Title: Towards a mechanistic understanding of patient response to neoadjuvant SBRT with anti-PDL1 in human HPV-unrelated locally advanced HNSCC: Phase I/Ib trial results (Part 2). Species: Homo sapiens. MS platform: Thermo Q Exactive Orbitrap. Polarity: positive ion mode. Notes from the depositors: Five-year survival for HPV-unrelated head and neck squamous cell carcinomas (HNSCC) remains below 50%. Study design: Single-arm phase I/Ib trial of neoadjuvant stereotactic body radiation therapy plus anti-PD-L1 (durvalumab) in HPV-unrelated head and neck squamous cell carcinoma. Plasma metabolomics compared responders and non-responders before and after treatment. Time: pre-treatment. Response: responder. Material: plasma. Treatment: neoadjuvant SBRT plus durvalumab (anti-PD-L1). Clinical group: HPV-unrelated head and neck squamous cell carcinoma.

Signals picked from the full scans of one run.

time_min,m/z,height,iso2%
2.03,211.169,3.3e4,-
2.03,765.494,9.2e3,-
2.03,526.264,3.4e5,-
2.03,463.232,2.2e5,-
2.03,531.219,5.0e4,-
2.03,250.177,4.4e4,-
2.03,193.158,2.4e4,-
2.03,233.110,1.3e4,-
2.03,745.556,9.7e3,-
2.03,814.622,7.9e3,-
2.04,400.341,1.9e5,-
2.04,450.320,6.6e4,-
2.04,432.310,4.1e4,-
2.04,378.240,3.5e4,-
2.04,467.347,1.6e4,-
2.04,472.303,1.0e4,-
2.04,506.359,7.1e3,-
2.05,332.331,6.4e4,-
2.05,279.093,5.9e4,-
2.05,213.146,1.7e4,-
2.05,414.299,1.3e4,-
2.06,426.357,2.2e5,-
2.06,283.237,1.7e4,-
2.06,585.272,8.3e3,-
2.06,770.600,5.5e3,-
2.06,85.067,7.0e3,-
2.07,251.127,6.3e4,-
2.07,415.210,3.7e4,-
2.07,794.567,6.8e3,-
2.08,595.348,1.2e5,-
2.08,225.196,3.8e4,-
2.08,326.377,1.5e4,-
2.08,830.562,8.9e3,-
2.09,593.332,5.3e4,-
2.10,158.154,1.6e5,-
2.10,371.326,2.7e4,-
2.10,209.153,5.7e4,-
2.10,241.227,1.0e4,-
2.10,717.588,5.6e3,-
2.11,415.211,3.2e5,6
2.11,432.237,2.8e5,-
2.11,437.192,9.9e4,-
2.11,135.080,1.3e4,-
2.11,299.182,9.0e3,-
2.11,210.127,6.2e3,-
2.11,281.138,1.3e4,-
2.11,286.143,1.2e4,-
2.11,144.930,8.5e3,-
2.12,616.175,2.0e4,-
2.12,868.489,1.3e4,-
2.12,870.490,9.7e3,-
2.13,145.041,8.0e3,-
2.15,585.269,2.1e4,-
2.15,300.289,9.5e3,-
2.15,212.201,1.3e5,-
2.15,820.491,5.2e4,-
2.15,453.166,4.1e4,-
2.15,460.268,3.5e4,-
2.15,438.196,3.2e4,-
2.15,828.550,2.6e4,-
2.15,106.957,2.5e4,-
2.15,129.957,2.1e4,-
2.15,284.330,1.9e4,-
2.15,144.941,1.6e4,-
2.15,844.489,1.6e4,-
2.15,122.096,6.6e3,-
2.16,104.107,1.6e4,-
2.18,140.082,1.5e5,-
2.18,179.092,5.6e4,-
2.18,428.373,2.4e4,-
2.18,307.187,1.3e4,-
2.19,254.907,8.7e3,-
2.21,822.489,2.6e4,-
2.21,148.987,2.2e4,-
2.22,84.081,1.3e5,-
2.22,81.045,9.4e4,-
2.22,429.372,8.5e4,-
2.22,113.071,5.6e4,-
2.22,281.164,5.2e4,-
2.22,95.060,2.7e4,-
2.22,145.030,2.3e4,-
2.22,147.127,1.3e4,-
2.22,145.040,1.3e4,-
2.22,132.003,1.1e4,-
2.22,145.024,1.5e4,-
2.25,171.943,7.9e4,-
2.25,173.941,3.9e4,-
2.25,186.008,2.8e4,-
2.25,148.987,2.6e4,-
2.26,253.227,2.0e4,-
2.27,144.930,2.4e4,-
2.27,146.833,1.3e4,-
2.27,106.957,3.3e4,-
2.27,145.127,2.7e4,-
2.27,129.958,2.4e4,-
2.27,145.034,2.4e4,-
2.27,144.924,1.7e4,-
2.27,171.993,1.6e4,-
2.27,146.931,1.3e4,-
2.27,729.588,1.1e4,-
2.28,820.490,4.7e4,-
2.28,145.127,3.1e4,-
2.28,844.489,2.3e4,-
2.28,823.492,1.4e4,-
2.28,756.553,1.4e4,-
2.28,701.557,1.3e4,-
2.28,144.934,2.7e4,-
2.29,144.940,2.5e4,-
2.29,139.988,2.5e4,-
2.29,131.956,2.0e4,-
2.29,766.572,1.2e4,-
2.30,81.045,2.3e5,-
2.30,84.081,2.0e5,-
2.30,113.071,1.6e5,-
2.30,84.064,1.1e5,-
2.30,80.049,1.4e4,-
2.30,127.953,9.0e3,-
2.31,129.958,4.5e4,-
2.31,526.292,2.7e4,-
2.31,145.030,2.5e4,-
2.31,221.870,1.6e4,-
2.31,829.554,1.4e4,-
2.31,181.014,1.1e4,-
2.31,90.976,5.5e4,-
2.33,230.247,8.4e3,-
2.34,144.932,2.4e4,-
2.34,145.025,2.0e4,-
2.34,104.107,1.7e4,-
2.34,846.504,1.3e4,-
2.34,143.974,1.2e4,-
2.34,106.950,1.1e4,-
2.34,104.959,6.0e4,-
2.34,144.935,2.0e4,-
2.36,145.022,1.3e4,-
2.36,136.112,1.2e4,-
2.36,104.952,1.4e4,-
2.36,616.175,8.6e3,-
2.37,146.832,1.3e4,-
2.37,793.557,1.2e4,-
2.37,81.045,1.2e5,-
2.37,113.071,7.4e4,-
2.37,95.060,2.2e4,-
2.37,144.947,2.1e4,-
2.40,219.872,1.4e4,-
2.40,845.493,1.2e4,-
2.40,158.964,1.2e4,-
2.40,166.097,9.7e3,-
2.41,502.292,5.0e4,-
2.41,524.274,2.4e4,-
2.41,132.003,1.8e4,-
2.41,829.554,1.3e4,-
2.41,805.554,5.3e4,-
2.41,121.974,3.4e4,-
2.41,69.045,3.2e4,-
2.41,813.683,1.5e4,-
2.41,145.041,1.4e4,-
2.41,792.551,1.1e4,-
2.41,145.069,8.2e3,-
2.41,114.091,6.8e3,-
2.42,79.990,6.2e3,-
2.42,104.107,2.9e4,-
2.42,86.096,1.7e4,-
2.42,742.570,1.0e4,-
2.42,831.569,8.5e3,-
2.42,862.507,7.4e3,-
2.43,129.958,1.6e4,-
2.43,327.250,1.0e4,-
2.44,678.477,7.6e3,-
2.45,546.398,5.3e3,-
2.46,312.325,9.7e3,-
2.46,782.061,7.8e3,-
2.46,590.425,5.8e3,-
2.47,564.304,7.4e3,-
2.47,543.326,6.5e3,-
2.49,111.020,5.1e4,-
2.49,103.131,8.0e3,-
2.49,216.923,6.0e3,-
2.49,145.041,5.4e3,-
2.49,338.341,2.6e5,3
2.49,81.045,7.0e4,-
2.49,113.071,5.3e4,-
2.49,542.323,2.1e4,-
2.50,478.292,4.0e4,-
2.50,500.274,1.8e4,-
2.50,525.373,1.1e4,-
2.50,145.023,7.6e3,-
2.50,781.051,6.9e3,-
2.50,864.519,5.6e3,-
2.50,119.089,5.0e3,-
2.51,768.588,1.7e4,-
2.51,145.031,1.2e4,-
2.51,79.990,9.8e3,-
2.51,138.906,8.0e3,-
2.51,122.924,7.7e3,-
2.51,65.019,7.1e3,-
2.51,799.667,5.8e3,-
2.52,118.086,4.7e4,-
2.52,524.370,3.9e4,-
2.52,82.945,3.5e4,-
2.52,838.509,1.4e4,-
2.52,744.552,1.3e4,-
2.52,123.971,1.3e4,-
2.52,174.957,1.2e4,-
2.52,793.557,9.9e3,-
2.52,144.941,9.5e3,-
2.52,546.351,8.9e3,-
2.52,145.025,8.0e3,-
2.52,144.934,7.7e3,-
2.52,522.354,7.3e3,-
2.52,258.278,7.3e3,-
2.52,723.540,7.3e3,-
2.52,785.648,6.8e3,-
2.52,811.664,6.5e3,-
2.52,132.035,6.5e3,-
2.52,730.592,6.4e3,-
2.52,773.586,5.3e3,-
2.52,806.059,4.8e3,-
2.52,746.603,4.3e3,-
2.53,786.598,4.8e4,-
2.53,104.107,2.3e4,-
2.53,226.012,1.7e4,-
2.53,766.572,1.0e4,-
2.53,794.565,9.0e3,-
2.53,702.562,8.1e3,-
2.53,144.838,7.7e3,-
2.53,90.507,5.7e3,-
2.53,467.372,5.2e3,-
2.53,221.870,4.8e3,-
2.53,528.308,4.1e3,-
2.53,108.081,2.8e3,-
2.54,654.330,1.5e4,-
2.54,113.017,6.0e3,-
2.54,112.020,3.7e3,-
2.55,820.525,6.7e3,-
2.55,154.142,5.0e3,-
2.56,782.568,3.0e5,-
2.56,780.551,1.5e5,-
2.56,703.574,1.4e5,15
2.56,806.567,1.0e5,-
2.56,804.550,6.9e4,-
2.56,808.583,6.4e4,-
2.56,725.556,3.0e4,-
2.56,787.603,2.0e4,-
2.56,701.558,2.0e4,-
2.56,761.580,1.6e4,-
2.56,796.524,1.1e4,-
2.56,789.617,8.3e3,-
2.56,814.686,8.1e3,-
2.56,782.060,7.7e3,-
2.56,796.619,6.0e3,-
2.56,690.561,5.6e3,-
2.56,818.603,4.9e3,-
2.56,717.589,4.8e3,-
2.56,112.518,2.4e3,-
2.57,784.584,2.0e5,-
2.57,830.565,1.5e4,-
2.57,548.299,1.4e4,-
2.57,731.604,1.0e4,-
2.57,743.575,8.4e3,-
2.57,468.307,8.0e3,-
2.57,145.020,5.6e3,-
2.57,754.536,5.4e3,-
2.57,132.035,5.2e3,-
2.57,840.507,5.2e3,-
2.57,767.575,4.9e3,-
2.57,787.665,3.2e3,-
2.57,526.290,2.7e3,-
2.57,111.522,6.9e3,-
2.58,102.067,7.2e3,-
2.59,568.339,1.0e4,-
2.59,132.035,6.7e3,-
2.59,808.076,3.4e3,-
2.59,136.062,2.8e3,-
2.59,112.020,2.5e3,-
2.60,689.558,1.1e4,-
2.60,346.009,7.5e3,-
2.60,512.415,6.2e3,-
2.60,770.061,5.1e3,-
2.60,846.504,2.3e3,-
2.61,129.958,5.0e3,-
2.61,144.942,4.1e3,-
2.61,336.325,4.0e3,-
2.61,774.597,3.3e3,-
2.62,81.045,6.6e4,-
2.62,380.336,7.3e3,-
2.62,697.525,3.5e3,-
2.62,110.071,3.3e3,-
2.62,226.951,3.1e3,-
2.62,104.952,2.5e3,-
2.63,781.554,8.4e4,-
2.63,788.615,1.8e4,-
2.63,96.922,7.9e3,-
2.63,122.924,6.4e3,-
2.63,454.292,6.1e3,-
2.63,162.907,5.9e3,-
2.63,106.951,4.9e3,-
2.63,728.558,4.1e3,-
2.63,793.591,3.8e3,-
2.63,140.904,3.6e3,-
2.63,145.034,3.2e3,-
2.63,845.493,3.1e3,-
2.63,812.670,3.0e3,-
2.63,753.053,3.0e3,-
2.63,865.525,2.8e3,-
2.63,700.527,2.4e3,-
2.63,479.296,2.1e3,-
2.64,80.948,1.1e5,-
2.64,186.981,1.2e4,-
2.64,183.010,1.2e4,-
2.64,139.915,9.8e3,-
2.64,163.133,9.0e3,-
2.64,123.941,6.5e3,-
2.64,148.993,4.7e3,-
2.64,112.519,4.2e3,-
2.64,116.107,4.0e3,-
2.64,103.050,4.0e3,-
2.64,98.919,3.6e3,-
2.64,368.388,3.4e3,-
2.64,108.081,2.8e3,-
2.64,770.599,2.4e3,-
2.65,324.325,7.2e3,-
2.65,352.321,6.5e3,-
2.65,132.055,2.9e3,-
2.66,468.389,8.6e3,-
2.66,282.167,1.9e3,-
2.66,132.035,7.1e3,-
2.66,424.362,6.5e3,-
2.66,796.581,6.1e3,-
2.66,794.061,5.3e3,-
2.66,429.318,4.1e3,-
2.66,727.568,3.9e3,-
2.66,744.585,3.2e3,-
2.66,228.232,3.0e3,-
2.66,380.255,3.0e3,-
2.66,741.529,2.8e3,-
2.66,360.362,2.5e3,-
2.66,805.052,2.3e3,-
2.66,880.477,1.8e3,-
2.67,785.588,9.7e4,-
2.67,760.575,6.0e4,-
2.67,518.323,1.5e4,-
2.67,729.589,1.4e4,-
2.67,813.618,1.2e4,-
2.67,184.073,1.0e4,-
2.67,341.266,8.9e3,-
2.67,862.509,6.8e3,-
2.67,792.588,6.6e3,-
2.67,161.082,5.6e3,-
2.67,770.565,5.5e3,-
2.67,480.308,5.2e3,-
2.67,336.310,4.9e3,-
2.67,732.608,4.4e3,-
2.67,706.588,3.6e3,-
2.67,818.566,3.5e3,-
2.67,754.060,3.3e3,-
2.67,823.542,3.1e3,-
2.67,367.991,2.9e3,-
2.67,530.324,2.3e3,-
2.67,733.556,2.2e3,-
2.67,333.334,2.2e3,-
2.67,807.631,2.1e3,-
2.67,182.154,2.0e3,-
2.67,216.986,1.6e3,-
2.68,454.163,3.9e3,-
2.68,755.539,2.3e3,-
2.68,857.584,1.9e3,-
2.68,200.070,1.5e3,-
2.69,81.045,5.7e4,-
2.69,802.535,4.2e3,-
2.69,297.240,3.2e3,-
2.69,115.087,2.6e3,-
2.70,84.064,8.3e4,-
2.70,104.107,1.6e4,-
2.70,795.068,4.3e3,-
2.70,155.154,3.6e3,-
2.70,140.904,3.3e3,-
2.70,343.285,3.1e3,-
2.70,112.519,2.8e3,-
2.70,240.232,2.3e3,-
2.70,550.627,2.1e3,-
2.70,114.016,1.9e3,-
2.70,125.000,1.8e3,-
2.70,125.107,1.6e3,-
2.70,103.095,1.5e3,-
2.71,544.339,6.2e4,-
2.71,566.321,1.2e4,-
2.71,494.323,1.0e4,-
2.71,111.522,7.8e3,-
2.71,152.047,3.9e3,-
2.71,467.372,2.4e3,-
2.71,516.305,2.4e3,-
2.71,174.127,1.8e3,-
2.71,135.003,1.7e3,-
2.71,199.015,1.5e3,-
2.72,568.339,5.1e4,6
2.72,590.321,1.4e4,-
2.72,795.572,7.5e3,-
2.72,793.052,4.6e3,-
2.72,819.571,3.6e3,-
2.72,797.587,2.9e3,-
